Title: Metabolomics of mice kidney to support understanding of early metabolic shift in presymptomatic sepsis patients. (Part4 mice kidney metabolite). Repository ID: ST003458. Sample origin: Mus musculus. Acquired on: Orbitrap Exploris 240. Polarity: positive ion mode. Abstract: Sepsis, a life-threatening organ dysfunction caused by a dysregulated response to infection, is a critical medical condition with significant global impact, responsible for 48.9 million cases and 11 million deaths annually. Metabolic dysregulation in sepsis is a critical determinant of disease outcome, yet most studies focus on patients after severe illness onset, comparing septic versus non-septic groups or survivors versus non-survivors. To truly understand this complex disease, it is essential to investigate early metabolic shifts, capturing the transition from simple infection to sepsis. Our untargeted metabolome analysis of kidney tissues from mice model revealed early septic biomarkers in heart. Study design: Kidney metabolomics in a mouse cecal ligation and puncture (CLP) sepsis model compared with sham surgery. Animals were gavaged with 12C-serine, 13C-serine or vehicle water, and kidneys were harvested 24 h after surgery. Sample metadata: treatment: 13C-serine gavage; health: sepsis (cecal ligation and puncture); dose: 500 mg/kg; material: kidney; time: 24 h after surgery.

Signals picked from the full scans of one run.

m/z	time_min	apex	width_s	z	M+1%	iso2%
311.143	7.00	1.4e6	3	-	-	-
826.602	7.00	1.2e6	3	-	-	-
901.657	7.00	9.4e5	3	-	-	-
611.139	7.00	7.2e5	3	-	-	-
759.544	7.00	6.9e5	3	-	-	-
522.327	7.00	6.2e5	3	-	-	-
831.595	7.00	5.9e5	3	-	-	-
623.866	7.00	5.7e5	3	-	-	-
902.476	7.00	5.7e5	3	-	-	-
886.454	7.00	5.4e5	3	-	-	-
863.478	7.00	4.9e5	3	-	-	-
826.769	7.01	3.5e6	3	3	76	-
901.837	7.01	3.1e6	3	-	-	-
519.600	7.01	3.0e6	3	3	66	-
763.249	7.01	2.9e6	3	-	-	-
763.171	7.01	2.8e6	3	-	-	-
902.111	7.01	2.5e6	3	-	-	-
902.020	7.01	2.3e6	3	-	-	-
763.557	7.01	2.1e6	4	-	-	-
763.095	7.01	1.7e6	3	1	28	-
778.896	7.01	1.7e6	3	2	85	-
708.873	7.01	1.5e6	3	-	-	-
736.397	7.01	1.4e6	3	3	124	-
708.947	7.01	1.4e6	4	-	-	-
902.292	7.01	1.3e6	3	-	-	-
709.017	7.01	1.2e6	3	-	-	-
709.088	7.01	1.1e6	3	-	-	-
763.712	7.01	9.9e5	3	-	-	-
557.283	7.01	8.6e5	4	2	55	-
174.112	7.01	8.6e5	4	-	-	-
552.800	7.01	7.8e5	3	-	-	-
756.359	7.01	7.7e5	3	-	-	-
76.039	7.01	7.3e5	3	-	-	-
828.767	7.01	7.0e5	4	-	-	-
506.295	7.01	6.9e5	3	-	-	-
659.870	7.01	6.7e5	3	2	70	-
709.232	7.01	6.6e5	3	-	-	-
902.384	7.01	6.6e5	3	-	-	-
828.516	7.01	5.9e5	3	-	-	-
763.786	7.01	5.3e5	3	-	-	-
583.650	7.02	3.1e6	3	3	115	-
352.166	7.02	2.2e6	3	-	-	-
874.971	7.02	2.1e6	3	2	113	-
318.181	7.02	1.8e6	3	-	-	-
801.385	7.02	1.1e6	3	2	98	-
708.406	7.02	1.0e6	3	-	-	-
302.208	7.02	9.4e5	3	-	-	-
423.275	7.02	7.6e5	2	-	-	-
727.752	7.02	7.1e5	3	-	-	-
789.181	7.02	6.6e5	3	2	69	-
113.060	7.02	6.6e5	4	-	-	-
870.456	7.02	6.1e5	3	-	-	-
666.876	7.02	5.0e5	3	-	-	-
627.551	7.03	3.5e6	4	-	-	-
626.949	7.03	3.3e6	4	1	35	-
390.740	7.03	2.9e6	3	2	41	-
772.383	7.03	2.2e6	3	2	95	-
627.751	7.03	2.1e6	3	-	-	-
522.792	7.03	1.4e6	3	3	53	-
914.491	7.03	1.2e6	3	-	-	-
131.049	7.03	1.2e6	3	-	-	-
346.234	7.03	1.0e6	5	-	-	-
522.625	7.03	9.5e5	3	3	121	-
800.740	7.03	8.6e5	3	-	-	-
837.413	7.03	8.5e5	4	2	76	-
609.312	7.03	7.4e5	3	-	-	-
728.422	7.03	7.3e5	3	-	-	-
317.125	7.03	5.5e5	3	-	-	-
834.927	7.03	5.5e5	3	2	54	-
375.203	7.03	5.3e5	3	-	-	-
630.153	7.04	3.5e6	4	-	-	-
659.752	7.04	3.3e6	3	-	-	-
230.139	7.04	2.7e6	3	-	-	-
829.431	7.04	2.6e6	3	-	-	-
659.953	7.04	1.6e6	3	-	-	-
914.157	7.04	1.5e6	3	-	-	-
549.627	7.04	1.4e6	3	-	-	-
829.181	7.04	1.4e6	3	2	146	-
829.934	7.04	1.2e6	3	-	-	-
386.205	7.04	1.1e6	3	-	-	-
232.145	7.04	1.1e6	3	-	-	-
299.140	7.04	1.0e6	3	-	-	-
662.823	7.04	9.7e5	3	-	-	-
549.460	7.04	8.8e5	3	3	138	-
837.667	7.04	8.3e5	3	-	-	-
408.254	7.04	7.9e5	3	-	-	-
252.121	7.04	7.8e5	3	-	-	-
491.579	7.04	7.8e5	3	-	-	-
441.308	7.04	7.6e5	3	-	-	-
165.091	7.04	5.7e5	3	-	-	-
564.312	7.04	5.4e5	3	-	-	-
447.264	7.04	5.2e5	3	-	-	-
797.166	7.04	5.1e5	3	-	-	-
514.372	7.04	4.6e5	5	-	-	-
747.858	7.04	4.5e5	3	2	86	-
967.518	7.05	3.3e6	3	-	-	-
786.939	7.05	3.0e6	3	1	61	-
630.354	7.05	2.3e6	4	-	-	-
588.331	7.05	2.2e6	3	2	65	-
376.225	7.05	1.9e6	5	-	-	-
629.752	7.05	1.7e6	3	1	37	-
777.411	7.05	1.5e6	3	-	-	-
630.554	7.05	1.4e6	4	-	-	-
741.413	7.05	1.2e6	3	2	71	-
525.129	7.05	9.9e5	3	3	71	-
777.161	7.05	8.0e5	3	2	152	-
479.230	7.05	6.8e5	3	-	-	-
774.818	7.05	6.0e5	3	-	-	-
524.961	7.05	5.9e5	3	3	153	-
793.425	7.05	5.2e5	4	-	-	-
398.208	7.05	4.9e5	3	-	-	-
745.379	7.05	4.8e5	3	-	-	-
780.424	7.05	4.7e5	7	-	-	-
954.264	7.05	4.6e5	3	-	-	-
967.267	7.06	3.1e6	3	2	80	-
774.216	7.06	2.4e6	3	-	-	-
774.015	7.06	2.2e6	3	-	-	-
774.417	7.06	1.8e6	3	-	-	-
968.018	7.06	1.5e6	3	-	-	-
774.618	7.06	1.1e6	3	-	-	-
203.121	7.06	1.1e6	3	-	-	-
967.015	7.06	1.0e6	3	-	-	-
512.345	7.06	5.5e5	6	-	-	-
645.515	7.06	5.1e5	3	-	-	-
677.132	7.07	2.4e6	3	-	-	-
676.880	7.07	2.3e6	4	2	62	-
676.630	7.07	1.6e6	3	1	37	-
802.178	7.07	1.3e6	3	2	59	-
467.302	7.07	7.6e5	3	-	-	-
708.361	7.07	6.6e5	3	-	-	-
902.172	7.07	5.5e5	3	3	84	-
588.990	7.08	2.8e6	3	-	-	-
802.431	7.08	1.9e6	3	-	-	-
953.012	7.08	1.6e6	4	2	84	-
953.263	7.08	1.5e6	5	-	-	-
881.979	7.08	1.5e6	3	2	91	-
762.610	7.08	1.3e6	4	1	25	-
589.324	7.08	1.2e6	2	-	-	-
763.013	7.08	9.8e5	4	-	-	-
801.929	7.08	9.1e5	3	-	-	-
407.229	7.08	8.9e5	5	-	-	-
325.222	7.08	8.5e5	5	-	-	-
953.764	7.08	8.1e5	4	-	-	-
721.233	7.08	7.9e5	3	-	-	-
762.413	7.08	7.5e5	5	-	-	-
952.761	7.08	7.1e5	4	-	-	-
763.214	7.08	6.9e5	3	-	-	-
766.057	7.08	6.6e5	3	-	-	-
766.224	7.08	6.2e5	6	-	-	-
919.067	7.08	5.8e5	3	-	-	-
865.479	7.08	5.5e5	3	-	-	-
914.922	7.08	5.3e5	3	-	-	-
846.066	7.09	3.3e6	3	1	15	-
845.967	7.09	3.0e6	3	-	-	-
769.243	7.09	2.7e6	3	1	24	-
769.335	7.09	2.4e6	3	1	46	-
769.152	7.09	2.4e6	3	1	26	22
846.167	7.09	2.4e6	3	-	-	-
769.061	7.09	2.2e6	4	1	22	-
838.926	7.09	2.0e6	3	-	-	-
769.426	7.09	2.0e6	4	-	-	-
551.959	7.09	1.8e6	3	3	78	-
769.517	7.09	1.7e6	3	1	51	-
762.811	7.09	1.7e6	4	-	-	-
845.766	7.09	1.7e6	3	2	152	-
769.608	7.09	1.5e6	3	-	-	-
694.640	7.09	1.5e6	3	2	46	-
705.140	7.09	1.3e6	3	-	-	-
768.970	7.09	1.3e6	3	-	-	-
465.305	7.09	1.3e6	3	-	-	-
705.224	7.09	1.3e6	3	-	-	-
769.790	7.09	1.2e6	3	-	-	-
846.668	7.09	9.6e5	3	-	-	-
489.315	7.09	9.5e5	3	-	-	-
846.567	7.09	9.5e5	4	2	51	-
939.738	7.09	9.0e5	4	3	119	-
768.878	7.09	8.8e5	2	-	-	-
756.922	7.09	8.7e5	3	-	-	-
848.266	7.09	8.4e5	3	-	-	-
939.850	7.09	8.1e5	4	3	138	-
506.830	7.09	7.5e5	3	-	-	-
694.390	7.09	7.3e5	3	2	123	-
769.699	7.09	7.0e5	3	-	-	-
604.371	7.09	6.9e5	3	-	-	-
434.785	7.09	6.5e5	3	-	-	-
705.559	7.09	6.4e5	5	-	-	-
387.163	7.09	6.2e5	3	-	-	-
706.308	7.09	6.2e5	3	-	-	-
919.265	7.09	5.4e5	3	-	-	-
841.947	7.09	5.3e5	5	-	-	-
751.408	7.09	5.0e5	4	-	-	-
449.276	7.11	2.1e6	4	1	25	-
845.867	7.11	2.0e6	4	2	115	-
708.933	7.11	1.9e6	3	2	95	-
825.213	7.11	1.5e6	3	-	-	-
846.467	7.11	1.4e6	3	-	-	-
824.963	7.11	1.4e6	3	2	61	-
86.096	7.11	1.4e6	5	-	-	-
616.388	7.11	1.4e6	3	3	121	-
837.974	7.11	1.3e6	3	-	-	-
